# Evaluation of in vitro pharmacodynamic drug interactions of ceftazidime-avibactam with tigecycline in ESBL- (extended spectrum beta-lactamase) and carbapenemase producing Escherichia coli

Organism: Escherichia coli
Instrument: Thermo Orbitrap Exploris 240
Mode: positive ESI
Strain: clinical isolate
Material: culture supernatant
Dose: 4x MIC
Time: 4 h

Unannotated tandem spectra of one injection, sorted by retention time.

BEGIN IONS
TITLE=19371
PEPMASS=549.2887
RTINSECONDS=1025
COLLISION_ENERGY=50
70.0651 63
110.7390 32
180.1342 35
222.5921 33
228.3413 35
228.3869 90
228.4051 100
228.4530 49
END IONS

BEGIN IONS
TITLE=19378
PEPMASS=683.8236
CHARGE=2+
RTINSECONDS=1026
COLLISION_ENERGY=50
143.0825 13
171.0760 19
225.5344 9
228.3964 35
228.4283 100
485.7449 12
508.9761 8
517.7473 14
1052.7242 11
1142.6646 9
END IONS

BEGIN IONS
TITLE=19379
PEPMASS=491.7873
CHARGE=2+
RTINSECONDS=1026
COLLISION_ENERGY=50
106.6694 21
110.0712 100
113.0337 26
176.1199 23
228.4092 78
309.5436 22
319.5710 22
369.2213 36
411.7662 36
452.1584 24
END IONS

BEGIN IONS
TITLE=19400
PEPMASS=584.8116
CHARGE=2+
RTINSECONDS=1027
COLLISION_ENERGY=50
129.1027 76
150.7466 42
228.4059 70
228.4332 71
259.0346 40
582.0881 46
584.8124 100
850.8476 50
915.3292 45
1137.2163 43
END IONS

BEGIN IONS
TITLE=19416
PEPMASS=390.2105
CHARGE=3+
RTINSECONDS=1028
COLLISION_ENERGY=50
212.3362 17
228.4021 100
228.4350 76
250.6950 16
325.2701 15
END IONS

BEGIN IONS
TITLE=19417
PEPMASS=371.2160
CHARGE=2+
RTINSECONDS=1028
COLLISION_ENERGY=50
84.0806 37
110.0712 33
112.1338 14
142.4095 13
228.4174 100
580.1028 16
END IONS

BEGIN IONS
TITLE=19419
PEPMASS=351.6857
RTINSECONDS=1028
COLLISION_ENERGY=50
70.0651 100
86.0601 90
169.7960 46
226.7669 45
313.0684 52
END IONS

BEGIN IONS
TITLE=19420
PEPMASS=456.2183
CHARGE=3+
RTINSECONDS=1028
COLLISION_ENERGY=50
173.2580 12
228.3984 33
228.4289 100
262.1254 11
598.0194 13
736.3923 13
813.4944 14
END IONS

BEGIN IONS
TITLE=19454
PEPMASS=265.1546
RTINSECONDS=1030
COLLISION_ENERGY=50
68.9967 15
70.0650 17
72.0807 43
120.0808 100
END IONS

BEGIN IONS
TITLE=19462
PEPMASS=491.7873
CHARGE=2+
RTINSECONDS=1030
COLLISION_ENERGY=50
110.0716 100
113.9093 24
133.0625 25
197.1286 35
228.4015 27
228.4309 41
355.2214 42
369.2184 54
411.7647 37
425.7641 28
END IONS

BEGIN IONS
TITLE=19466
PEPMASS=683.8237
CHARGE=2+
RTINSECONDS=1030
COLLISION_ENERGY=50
143.0800 20
165.8817 14
187.1414 14
228.4171 100
296.3811 15
317.8043 14
371.4666 15
482.9521 15
517.7485 17
573.2892 17
END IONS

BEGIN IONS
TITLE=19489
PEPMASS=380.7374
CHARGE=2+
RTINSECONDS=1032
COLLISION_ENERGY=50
81.6342 17
82.5866 18
84.0807 88
113.0704 17
123.7785 18
228.4067 100
END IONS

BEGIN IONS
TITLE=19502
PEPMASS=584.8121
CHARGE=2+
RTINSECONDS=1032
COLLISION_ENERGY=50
220.1483 34
228.4221 100
526.1996 31
584.8116 71
967.4294 34
END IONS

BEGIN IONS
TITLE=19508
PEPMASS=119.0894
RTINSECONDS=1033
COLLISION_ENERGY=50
40.4429 23
43.5625 23
49.4051 27
51.0881 21
52.1108 22
53.6315 23
53.8493 24
58.0988 22
73.0841 100
END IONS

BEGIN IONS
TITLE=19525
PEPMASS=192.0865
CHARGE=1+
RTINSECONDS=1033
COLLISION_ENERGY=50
48.4616 87
49.2850 67
53.8989 62
73.4196 80
75.6936 69
84.4971 64
146.0823 100
END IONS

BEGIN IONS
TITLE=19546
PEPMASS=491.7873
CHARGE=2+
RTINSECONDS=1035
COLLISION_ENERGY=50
103.7106 33
110.0714 100
176.1173 48
205.0979 32
228.4082 81
355.2236 68
369.2204 61
411.7626 71
434.4863 32
927.8588 33
END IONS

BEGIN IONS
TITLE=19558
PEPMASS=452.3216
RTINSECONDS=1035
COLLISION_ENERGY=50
50.9221 88
87.9552 79
89.0602 100
155.0697 78
END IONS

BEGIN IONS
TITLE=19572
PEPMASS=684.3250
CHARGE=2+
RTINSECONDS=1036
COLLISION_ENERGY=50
149.1888 91
179.1686 100
184.4218 87
END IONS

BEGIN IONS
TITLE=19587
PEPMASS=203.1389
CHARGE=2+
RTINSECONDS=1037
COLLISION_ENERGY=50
70.0651 45
76.7506 26
84.0808 100
86.0964 96
112.1122 23
132.1014 32
147.1233 22
149.1269 22
228.4115 56
273.3553 22
END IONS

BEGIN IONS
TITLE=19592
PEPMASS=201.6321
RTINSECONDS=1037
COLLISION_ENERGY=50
49.9311 15
60.0558 19
70.0652 100
82.0156 15
END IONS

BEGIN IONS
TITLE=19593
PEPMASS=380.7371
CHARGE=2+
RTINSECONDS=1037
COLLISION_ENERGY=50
84.0806 100
111.8872 19
129.1027 39
148.5426 15
172.7341 16
228.4017 58
228.4339 53
303.7513 19
353.3856 19
607.6301 17
END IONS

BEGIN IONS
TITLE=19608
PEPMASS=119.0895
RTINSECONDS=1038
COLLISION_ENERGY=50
50.1010 26
66.1544 26
72.0808 43
73.0842 100
85.1031 33
END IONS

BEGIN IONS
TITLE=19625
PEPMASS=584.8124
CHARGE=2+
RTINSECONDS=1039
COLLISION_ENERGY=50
182.8066 7
228.3958 24
228.4275 100
335.7586 7
END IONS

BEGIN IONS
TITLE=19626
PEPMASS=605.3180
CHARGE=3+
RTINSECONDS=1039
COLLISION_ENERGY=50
215.3166 15
223.1586 15
228.4102 100
810.4307 23
1522.8562 15
1704.1405 17
END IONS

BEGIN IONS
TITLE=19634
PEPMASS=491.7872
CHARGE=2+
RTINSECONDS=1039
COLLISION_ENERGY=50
110.0714 18
125.9496 10
221.3128 9
228.4174 100
246.8834 10
300.5052 11
411.7627 14
474.2747 10
519.0298 9
904.7886 9
END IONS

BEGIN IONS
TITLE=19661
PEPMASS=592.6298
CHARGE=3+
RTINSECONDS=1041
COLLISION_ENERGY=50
228.4171 100
530.2130 17
642.4095 14
END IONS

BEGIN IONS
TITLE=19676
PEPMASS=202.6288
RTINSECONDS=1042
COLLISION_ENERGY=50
62.9970 8
70.0653 18
84.0808 100
86.0966 20
END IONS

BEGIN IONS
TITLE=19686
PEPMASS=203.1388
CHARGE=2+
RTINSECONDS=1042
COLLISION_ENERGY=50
84.0750 20
84.0804 100
86.0900 12
86.0961 53
98.8942 12
130.0865 13
228.4250 25
END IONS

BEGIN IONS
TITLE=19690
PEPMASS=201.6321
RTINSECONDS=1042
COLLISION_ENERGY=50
48.8171 21
58.5883 17
60.0559 25
70.0608 18
70.0648 100
125.4191 18
140.6631 18
END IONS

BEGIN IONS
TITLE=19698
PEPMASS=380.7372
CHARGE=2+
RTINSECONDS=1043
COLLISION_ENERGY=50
84.0808 100
129.1024 23
135.2953 17
176.6327 17
225.6756 22
228.4140 70
END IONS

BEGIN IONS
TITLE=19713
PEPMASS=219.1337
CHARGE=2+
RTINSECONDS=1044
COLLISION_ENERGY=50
56.0494 12
60.0441 20
74.0601 31
84.0807 100
86.0966 19
100.3846 10
132.1017 10
136.0771 11
203.8189 10
228.4080 57
END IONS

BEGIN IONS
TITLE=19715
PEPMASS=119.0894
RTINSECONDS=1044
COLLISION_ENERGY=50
61.2688 29
62.1018 30
64.5755 25
65.3366 25
73.0842 100
91.0549 31
119.0896 31
END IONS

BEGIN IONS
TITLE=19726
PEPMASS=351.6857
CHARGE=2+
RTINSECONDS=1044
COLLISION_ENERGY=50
87.5228 7
94.5368 7
219.2226 8
228.4237 100
373.1974 7
END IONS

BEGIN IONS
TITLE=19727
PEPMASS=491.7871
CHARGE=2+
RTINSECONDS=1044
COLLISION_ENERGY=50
151.8376 35
210.9469 30
217.6633 32
228.4088 100
228.4375 50
255.6948 32
672.6162 35
738.8856 33
END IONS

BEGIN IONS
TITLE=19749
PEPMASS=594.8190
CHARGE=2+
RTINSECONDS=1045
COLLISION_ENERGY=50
129.1026 25
176.3231 18
228.3558 17
228.4171 100
270.7433 19
287.6678 21
END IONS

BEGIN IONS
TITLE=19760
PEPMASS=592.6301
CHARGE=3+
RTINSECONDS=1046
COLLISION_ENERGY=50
206.6330 20
213.0068 18
228.4122 100
490.6462 18
END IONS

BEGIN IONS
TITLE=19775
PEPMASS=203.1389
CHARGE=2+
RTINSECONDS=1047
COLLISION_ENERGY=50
50.5210 18
83.8325 22
84.0806 84
86.0964 90
89.4274 20
132.1021 30
198.3127 19
228.3991 44
228.4302 100
301.4995 18
END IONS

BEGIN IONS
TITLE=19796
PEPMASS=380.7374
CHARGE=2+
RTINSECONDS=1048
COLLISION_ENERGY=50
84.0806 100
93.9221 21
129.1025 39
228.4046 75
228.4352 39
278.1200 17
525.0433 19
569.8671 19
END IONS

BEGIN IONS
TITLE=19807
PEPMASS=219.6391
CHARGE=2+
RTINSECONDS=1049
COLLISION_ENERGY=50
56.0494 5
60.0445 10
72.0806 5
74.0602 11
84.0806 100
86.0964 8
91.0544 5
136.0760 12
228.4101 34
228.4400 5
END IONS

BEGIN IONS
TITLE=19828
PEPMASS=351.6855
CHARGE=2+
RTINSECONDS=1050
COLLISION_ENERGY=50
86.0601 19
88.3804 10
94.7280 11
105.6099 10
228.4095 100
228.4405 18
294.4604 10
344.4053 11
433.5486 9
434.1812 9
END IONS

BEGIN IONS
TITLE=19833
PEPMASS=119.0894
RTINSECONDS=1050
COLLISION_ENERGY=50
56.0575 36
68.9648 33
72.0805 56
73.0842 100
101.0600 30
END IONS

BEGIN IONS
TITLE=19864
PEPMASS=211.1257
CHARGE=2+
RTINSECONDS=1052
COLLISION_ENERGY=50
59.2032 8
70.0651 24
72.0808 14
84.0806 100
90.5513 7
98.0600 22
135.2953 7
136.0768 8
228.4174 45
345.8868 8
END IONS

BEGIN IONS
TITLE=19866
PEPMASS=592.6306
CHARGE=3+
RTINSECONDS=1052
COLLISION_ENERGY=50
173.4579 12
228.4235 100
1098.9836 16
1710.2401 15
END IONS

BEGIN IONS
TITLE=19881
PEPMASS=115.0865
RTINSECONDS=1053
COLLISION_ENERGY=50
56.7295 4
57.5017 3
70.0650 100
70.3184 3
72.6472 3
115.0868 14
END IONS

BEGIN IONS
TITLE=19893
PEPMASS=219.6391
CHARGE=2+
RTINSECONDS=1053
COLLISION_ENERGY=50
56.0495 6
60.0444 7
74.0599 12
84.0807 100
86.0965 5
119.0495 4
129.1018 6
136.0758 11
165.0546 3
228.4038 7
END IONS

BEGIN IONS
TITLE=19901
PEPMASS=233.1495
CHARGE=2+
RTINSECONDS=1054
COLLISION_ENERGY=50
56.0495 27
66.3793 17
68.7894 14
74.0601 100
82.1823 16
86.0965 56
228.4139 54
END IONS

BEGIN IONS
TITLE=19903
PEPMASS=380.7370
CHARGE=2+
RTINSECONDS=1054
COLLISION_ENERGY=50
80.4795 12
84.0808 49
93.8804 13
143.8671 15
148.9318 12
164.0733 12
171.9411 11
183.8811 12
188.7976 12
228.4173 100
END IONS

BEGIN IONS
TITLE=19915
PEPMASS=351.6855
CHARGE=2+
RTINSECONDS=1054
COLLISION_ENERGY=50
81.6304 13
82.8018 13
86.0600 18
206.8329 12
228.4173 100
END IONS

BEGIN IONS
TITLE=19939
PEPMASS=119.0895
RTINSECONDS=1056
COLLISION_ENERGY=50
49.2214 31
55.9934 27
73.0841 100
79.9178 30
88.4742 29
END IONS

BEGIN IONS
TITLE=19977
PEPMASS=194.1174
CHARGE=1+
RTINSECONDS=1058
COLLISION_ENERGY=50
100.1488 31
135.0440 100
154.6439 28
163.3191 29
END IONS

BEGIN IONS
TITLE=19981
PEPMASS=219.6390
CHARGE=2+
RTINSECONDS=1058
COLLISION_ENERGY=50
56.0495 6
60.0444 7
72.0807 5
74.0600 13
84.0806 100
86.0966 7
129.1021 5
136.0753 11
211.1259 5
228.4298 11
END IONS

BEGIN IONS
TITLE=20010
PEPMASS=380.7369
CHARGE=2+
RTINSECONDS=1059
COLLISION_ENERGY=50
79.7891 33
80.9645 37
84.0807 100
91.5894 37
144.1767 37
154.5934 33
228.4027 98
228.4325 73
END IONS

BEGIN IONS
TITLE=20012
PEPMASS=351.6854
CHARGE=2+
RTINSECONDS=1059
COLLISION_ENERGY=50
82.1943 29
194.8653 28
209.3045 23
228.4200 100
254.0058 26
269.6488 24
288.5744 29
465.8541 28
573.9722 27
582.1749 27
END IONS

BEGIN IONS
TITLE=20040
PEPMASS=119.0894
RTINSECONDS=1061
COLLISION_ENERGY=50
59.7708 32
61.3297 31
73.0842 100
74.0239 31
77.5749 30
78.9043 29
99.2076 34
END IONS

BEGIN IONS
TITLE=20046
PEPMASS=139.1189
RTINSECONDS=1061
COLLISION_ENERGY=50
70.0650 54
92.1103 84
99.1163 53
139.1228 100
END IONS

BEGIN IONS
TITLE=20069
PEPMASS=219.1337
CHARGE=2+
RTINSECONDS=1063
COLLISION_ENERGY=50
56.0493 7
60.0444 13
74.0600 24
84.0807 100
86.0964 15
129.1024 8
136.0759 8
177.0190 7
177.8555 8
228.4082 28
END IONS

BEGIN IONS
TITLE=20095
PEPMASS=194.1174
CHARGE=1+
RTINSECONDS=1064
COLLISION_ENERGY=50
44.9632 35
107.0491 53
118.9109 40
135.0440 100
END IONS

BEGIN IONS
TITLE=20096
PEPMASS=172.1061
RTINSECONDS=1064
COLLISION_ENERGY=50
53.0862 37
54.0952 36
61.4164 35
126.1008 100
167.4708 37
END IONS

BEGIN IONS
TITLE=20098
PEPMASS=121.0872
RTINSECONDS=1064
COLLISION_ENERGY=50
56.0496 20
59.9725 14
74.0784 64
104.0576 47
121.0841 100
END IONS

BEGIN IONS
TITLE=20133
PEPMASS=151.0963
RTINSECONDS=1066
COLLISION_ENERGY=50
84.5475 85
86.6087 100
END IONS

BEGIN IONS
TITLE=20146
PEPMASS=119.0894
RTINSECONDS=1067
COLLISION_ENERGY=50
56.0575 66
73.0839 100
END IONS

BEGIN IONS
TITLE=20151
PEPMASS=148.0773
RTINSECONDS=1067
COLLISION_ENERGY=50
56.0496 22
78.0685 18
84.0443 100
85.0841 33
END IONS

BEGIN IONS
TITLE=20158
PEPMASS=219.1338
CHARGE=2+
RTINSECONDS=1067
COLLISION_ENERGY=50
51.5457 19
56.0496 28
60.0445 70
72.0806 30
74.0599 90
84.0808 100
86.0965 70
132.1021 27
146.5085 19
228.4108 54
END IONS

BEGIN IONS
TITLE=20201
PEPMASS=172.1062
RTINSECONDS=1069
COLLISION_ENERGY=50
41.4027 40
43.8579 48
51.4153 40
53.9226 42
55.0864 45
58.6949 52
61.2510 42
63.7855 49
106.2763 46
126.1007 100
END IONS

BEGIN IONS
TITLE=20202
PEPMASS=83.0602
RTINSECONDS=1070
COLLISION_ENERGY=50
42.0338 30
83.0602 100
END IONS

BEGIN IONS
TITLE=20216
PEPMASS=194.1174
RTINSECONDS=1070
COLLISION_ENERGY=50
58.0653 41
90.8102 37
101.6330 34
107.0489 62
135.0443 100
188.4801 36
END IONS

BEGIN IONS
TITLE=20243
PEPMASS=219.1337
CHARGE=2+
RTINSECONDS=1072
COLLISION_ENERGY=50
60.0444 79
72.0808 39
73.8679 19
74.0599 100
84.0808 41
86.0965 52
104.2915 19
228.4106 94
276.4885 20
405.1854 19
END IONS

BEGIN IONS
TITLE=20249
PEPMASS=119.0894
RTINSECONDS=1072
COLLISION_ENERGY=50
41.5888 27
47.7443 30
70.6843 33
73.0840 100
85.7768 30
END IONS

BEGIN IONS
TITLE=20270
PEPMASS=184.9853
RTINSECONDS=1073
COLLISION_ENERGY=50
73.0925 88
90.4030 98
121.8768 100
146.4379 80
END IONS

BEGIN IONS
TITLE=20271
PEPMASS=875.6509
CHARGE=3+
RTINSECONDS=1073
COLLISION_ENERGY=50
204.4790 22
228.3461 17
228.3666 33
228.4233 100
228.4474 32
390.2740 22
1489.2002 24
END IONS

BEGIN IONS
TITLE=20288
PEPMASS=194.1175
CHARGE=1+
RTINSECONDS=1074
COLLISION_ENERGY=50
70.0652 100
82.0652 43
98.0601 53
178.0019 36
END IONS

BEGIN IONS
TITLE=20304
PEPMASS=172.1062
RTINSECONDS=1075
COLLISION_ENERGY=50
47.9316 48
48.3237 43
49.2411 45
53.6727 42
69.6041 54
99.7005 43
110.8159 51
114.1003 49
126.1013 100
END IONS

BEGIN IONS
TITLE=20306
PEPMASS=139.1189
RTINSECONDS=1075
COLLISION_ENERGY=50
59.0905 43
70.0649 77
92.1102 58
139.1227 100
END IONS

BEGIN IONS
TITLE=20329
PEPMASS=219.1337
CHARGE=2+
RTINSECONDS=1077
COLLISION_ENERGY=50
56.0493 22
60.0445 71
72.0809 47
74.0599 100
84.0810 18
86.0964 64
173.1278 19
228.4043 65
228.4354 41
423.0949 19
END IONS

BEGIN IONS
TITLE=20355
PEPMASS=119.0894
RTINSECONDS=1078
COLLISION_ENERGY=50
51.4817 28
68.2105 24
73.0843 100
76.4480 27
91.7412 24
END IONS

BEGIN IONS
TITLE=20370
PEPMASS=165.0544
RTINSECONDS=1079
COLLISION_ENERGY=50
41.8973 25
42.6833 26
93.1833 27
95.0493 100
120.0809 32
123.0437 65
END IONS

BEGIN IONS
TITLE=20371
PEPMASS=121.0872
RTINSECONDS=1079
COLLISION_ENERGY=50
56.0496 41
74.0786 91
104.0576 58
121.0844 100
END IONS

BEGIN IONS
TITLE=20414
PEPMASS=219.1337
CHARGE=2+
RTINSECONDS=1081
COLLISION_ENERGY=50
60.0444 72
72.0808 44
74.0601 82
85.2784 20
86.0966 62
132.1016 28
179.5605 19
228.4249 100
END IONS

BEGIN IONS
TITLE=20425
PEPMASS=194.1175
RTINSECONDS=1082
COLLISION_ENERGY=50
46.7269 46
130.2663 46
135.0441 100
181.9082 54
END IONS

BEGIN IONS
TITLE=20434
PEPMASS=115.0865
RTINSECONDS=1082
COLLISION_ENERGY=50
40.1939 4
70.0651 100
77.4611 3
79.3601 5
115.0862 9
END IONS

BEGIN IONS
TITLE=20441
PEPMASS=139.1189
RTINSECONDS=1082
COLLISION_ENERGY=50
70.0650 92
92.1104 100
139.1227 75
END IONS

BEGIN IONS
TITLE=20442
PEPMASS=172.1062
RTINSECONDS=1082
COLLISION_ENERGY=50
46.1919 42
57.9482 37
67.0085 38
69.8569 40
74.2114 43
101.6117 44
126.1011 100
END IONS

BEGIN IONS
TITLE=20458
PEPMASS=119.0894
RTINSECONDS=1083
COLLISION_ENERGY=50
72.0806 50
73.0839 100
END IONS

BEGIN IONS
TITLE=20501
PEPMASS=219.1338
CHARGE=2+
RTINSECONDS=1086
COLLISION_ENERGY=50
58.6432 15
60.0443 83
65.3406 19
68.7037 16
72.0809 31
74.0600 100
86.0964 54
132.1017 20
228.4231 84
END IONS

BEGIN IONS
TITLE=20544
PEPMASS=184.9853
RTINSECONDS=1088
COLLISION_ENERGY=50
42.4051 100
42.4611 83
43.0902 95
45.5220 89
49.2633 82
67.0022 90
END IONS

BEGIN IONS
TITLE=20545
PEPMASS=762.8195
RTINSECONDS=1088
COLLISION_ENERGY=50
117.8201 47
132.0480 62
197.2146 49
228.3870 64
228.4063 100
228.4659 70
238.6777 55
238.7089 71
492.3720 48
END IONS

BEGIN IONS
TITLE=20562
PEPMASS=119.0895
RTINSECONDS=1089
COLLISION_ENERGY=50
51.9883 34
52.0978 33
72.0808 44
73.0842 100
74.3973 32
110.7848 29
END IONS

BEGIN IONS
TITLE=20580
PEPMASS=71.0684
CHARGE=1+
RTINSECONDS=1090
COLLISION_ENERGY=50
52.9539 9
69.5022 7
71.0683 100
END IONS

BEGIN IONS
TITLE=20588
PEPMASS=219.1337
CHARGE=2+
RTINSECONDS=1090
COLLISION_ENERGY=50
60.0444 40
72.0807 25
74.0600 100
85.0850 22
86.0964 48
132.1024 32
147.9817 19
173.1294 21
228.4172 96
435.6858 21
END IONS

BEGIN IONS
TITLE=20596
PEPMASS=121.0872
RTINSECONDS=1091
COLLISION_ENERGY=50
56.0495 33
57.0334 17
60.0043 15
74.0786 58
104.0577 49
121.0841 100
END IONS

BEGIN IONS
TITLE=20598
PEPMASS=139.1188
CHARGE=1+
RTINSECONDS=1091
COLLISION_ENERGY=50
70.0650 63
76.0224 76
92.1101 80
137.0922 61
139.1227 100
END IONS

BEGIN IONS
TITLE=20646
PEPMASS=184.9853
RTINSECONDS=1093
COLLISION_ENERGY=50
49.7362 76
67.3393 100
72.0814 75
94.8187 79
END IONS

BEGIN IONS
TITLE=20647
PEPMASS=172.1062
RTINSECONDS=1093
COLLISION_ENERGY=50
50.9384 30
68.9981 29
70.0647 30
95.0195 27
126.1010 100
END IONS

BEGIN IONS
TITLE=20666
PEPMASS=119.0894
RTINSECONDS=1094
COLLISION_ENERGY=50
45.1600 61
51.0794 48
73.0843 100
80.3085 49
84.9276 54
107.6253 48
END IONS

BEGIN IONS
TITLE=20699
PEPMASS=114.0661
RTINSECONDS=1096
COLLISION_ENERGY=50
44.0495 100
68.0497 44
114.0666 72
END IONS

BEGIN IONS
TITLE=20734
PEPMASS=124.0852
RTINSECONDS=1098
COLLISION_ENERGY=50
42.9092 48
77.0706 52
93.8734 54
121.8506 40
124.0868 100
END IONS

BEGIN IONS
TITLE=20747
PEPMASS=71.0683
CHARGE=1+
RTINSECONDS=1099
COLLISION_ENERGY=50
71.0683 100
END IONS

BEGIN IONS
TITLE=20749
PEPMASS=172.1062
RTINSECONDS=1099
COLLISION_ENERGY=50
63.4168 29
119.8167 32
120.0217 31
126.1007 100
END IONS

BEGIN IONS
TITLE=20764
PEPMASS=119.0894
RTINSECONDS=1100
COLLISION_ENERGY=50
40.9605 34
72.0806 49
73.0838 100
92.0882 36
END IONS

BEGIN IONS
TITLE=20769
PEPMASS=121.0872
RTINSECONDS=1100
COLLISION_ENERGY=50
56.0496 34
74.0786 67
103.0539 19
104.0574 56
121.0843 100
END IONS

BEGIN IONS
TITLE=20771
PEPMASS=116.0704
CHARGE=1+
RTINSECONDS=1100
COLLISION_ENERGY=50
70.0650 100
116.0705 23
END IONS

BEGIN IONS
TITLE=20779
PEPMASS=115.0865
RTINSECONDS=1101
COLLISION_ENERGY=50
42.3153 4
51.5693 4
65.7329 4
70.0651 100
93.4383 4
103.1528 4
107.0621 4
115.0870 9
END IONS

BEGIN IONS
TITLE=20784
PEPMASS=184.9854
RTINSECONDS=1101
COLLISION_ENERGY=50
42.1839 100
169.5386 90
END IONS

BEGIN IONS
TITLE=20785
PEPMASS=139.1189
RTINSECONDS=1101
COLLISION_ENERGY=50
70.0652 100
92.1105 63
139.1229 75
END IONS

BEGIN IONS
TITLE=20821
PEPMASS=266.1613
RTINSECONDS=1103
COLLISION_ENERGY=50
109.0999 46
110.0718 100
202.7741 46
261.1059 46
END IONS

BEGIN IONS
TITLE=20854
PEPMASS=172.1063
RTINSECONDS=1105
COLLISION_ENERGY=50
123.8854 31
125.9115 29
126.1009 100
151.0164 31
END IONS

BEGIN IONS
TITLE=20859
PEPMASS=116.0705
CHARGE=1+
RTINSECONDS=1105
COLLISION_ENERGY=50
70.0651 100
116.0706 23
END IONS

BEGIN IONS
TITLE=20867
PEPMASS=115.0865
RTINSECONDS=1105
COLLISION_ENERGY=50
42.2635 3
44.6854 3
45.1064 3
58.4143 3
70.0650 100
107.4236 4
113.1901 3
115.0865 11
END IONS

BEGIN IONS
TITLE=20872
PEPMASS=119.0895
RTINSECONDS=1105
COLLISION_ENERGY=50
43.5190 40
62.5808 47
73.0841 100
END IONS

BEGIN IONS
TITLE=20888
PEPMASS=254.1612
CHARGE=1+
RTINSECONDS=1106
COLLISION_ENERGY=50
60.0497 35
70.0653 65
125.0706 61
195.1128 100
209.1289 50
252.0044 36
END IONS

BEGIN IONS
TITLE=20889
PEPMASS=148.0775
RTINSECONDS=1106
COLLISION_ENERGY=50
63.5694 19
78.1332 18
84.0443 100
85.0839 26
102.3038 16
104.3280 19
126.7159 15
END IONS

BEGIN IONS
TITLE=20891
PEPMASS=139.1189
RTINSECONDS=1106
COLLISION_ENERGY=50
46.9905 50
65.8947 44
70.0652 87
76.9150 51
92.1099 100
139.1229 83
END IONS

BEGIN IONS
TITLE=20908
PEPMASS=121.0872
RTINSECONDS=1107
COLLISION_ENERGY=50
56.0494 27
74.0786 70
104.0578 43
105.0857 13
121.0842 100
END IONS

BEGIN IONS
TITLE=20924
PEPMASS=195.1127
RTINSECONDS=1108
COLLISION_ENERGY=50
45.0338 29
70.0651 100
84.0440 36
98.0604 36
144.0929 31
195.1109 67
END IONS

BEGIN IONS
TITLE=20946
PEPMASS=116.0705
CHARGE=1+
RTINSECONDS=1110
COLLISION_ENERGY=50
70.0650 100
116.0705 23
END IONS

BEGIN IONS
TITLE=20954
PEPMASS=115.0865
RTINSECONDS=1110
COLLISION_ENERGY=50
41.3628 3
70.0650 100
97.8670 4
115.0868 8
END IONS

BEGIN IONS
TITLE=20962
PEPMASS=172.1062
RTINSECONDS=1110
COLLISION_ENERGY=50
61.7685 39
75.2802 41
126.1009 100
154.2198 40
161.6350 43
168.1043 36
END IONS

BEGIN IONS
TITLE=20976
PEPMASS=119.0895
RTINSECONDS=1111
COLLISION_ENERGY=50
51.3133 35
73.0840 100
97.8017 47
111.5068 40
END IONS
